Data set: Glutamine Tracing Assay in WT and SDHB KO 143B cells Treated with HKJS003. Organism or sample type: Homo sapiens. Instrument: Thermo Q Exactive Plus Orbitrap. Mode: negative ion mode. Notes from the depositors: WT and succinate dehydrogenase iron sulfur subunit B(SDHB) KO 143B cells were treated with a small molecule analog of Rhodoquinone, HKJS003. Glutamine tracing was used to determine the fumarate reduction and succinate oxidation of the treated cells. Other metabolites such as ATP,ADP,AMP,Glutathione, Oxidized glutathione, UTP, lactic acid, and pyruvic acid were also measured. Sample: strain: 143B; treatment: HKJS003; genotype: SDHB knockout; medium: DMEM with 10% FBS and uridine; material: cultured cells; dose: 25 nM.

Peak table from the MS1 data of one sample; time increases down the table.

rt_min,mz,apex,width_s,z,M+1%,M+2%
11.43,98.966,6.2e4,39,-,-,-
11.43,238.910,5.0e4,74,-,-,-
11.43,272.089,4.9e4,35,-,-,-
11.45,74.992,8.9e4,17,-,-,-
11.45,218.104,7.5e4,9,-,-,-
11.45,125.023,6.0e4,17,-,-,-
11.45,198.917,4.5e4,12,-,-,-
11.48,344.062,9.1e4,45,-,-,-
11.48,155.045,5.4e4,20,-,-,-
11.48,200.173,5.2e4,12,-,-,-
11.48,117.068,4.9e4,6,-,-,-
11.50,117.019,1.9e5,10,-,-,-
11.50,162.030,1.1e5,41,-,-,-
11.50,132.039,9.0e4,4,-,-,-
11.50,212.057,7.3e4,36,-,-,-
11.50,123.030,7.1e4,16,-,-,-
11.50,215.093,7.0e4,39,-,-,-
11.50,227.105,6.9e4,10,-,-,-
11.50,170.046,6.9e4,15,-,-,-
11.50,147.055,6.8e4,20,-,-,-
11.50,207.088,6.7e4,12,-,-,-
11.50,269.116,6.6e4,19,-,-,-
11.50,94.040,6.2e4,13,-,-,-
11.50,220.084,6.2e4,7,-,-,-
11.50,219.088,6.2e4,16,-,-,-
11.50,197.038,6.2e4,6,-,-,-
11.50,373.031,6.1e4,36,-,-,-
11.50,187.073,6.0e4,13,-,-,-
11.50,168.041,6.0e4,23,-,-,-
11.50,201.089,5.6e4,10,-,-,-
11.50,215.057,5.6e4,6,-,-,-
11.50,163.050,5.2e4,6,-,-,-
11.50,144.019,5.0e4,10,-,-,-
11.50,231.089,4.9e4,19,-,-,-
11.50,108.032,4.9e4,10,-,-,-
11.50,135.038,4.8e4,6,-,-,-
11.50,227.068,4.5e4,22,-,-,-
11.55,422.088,1.2e5,11,1,15,-
11.57,343.066,1.4e5,42,-,-,-
11.57,401.993,1.2e5,38,-,-,-
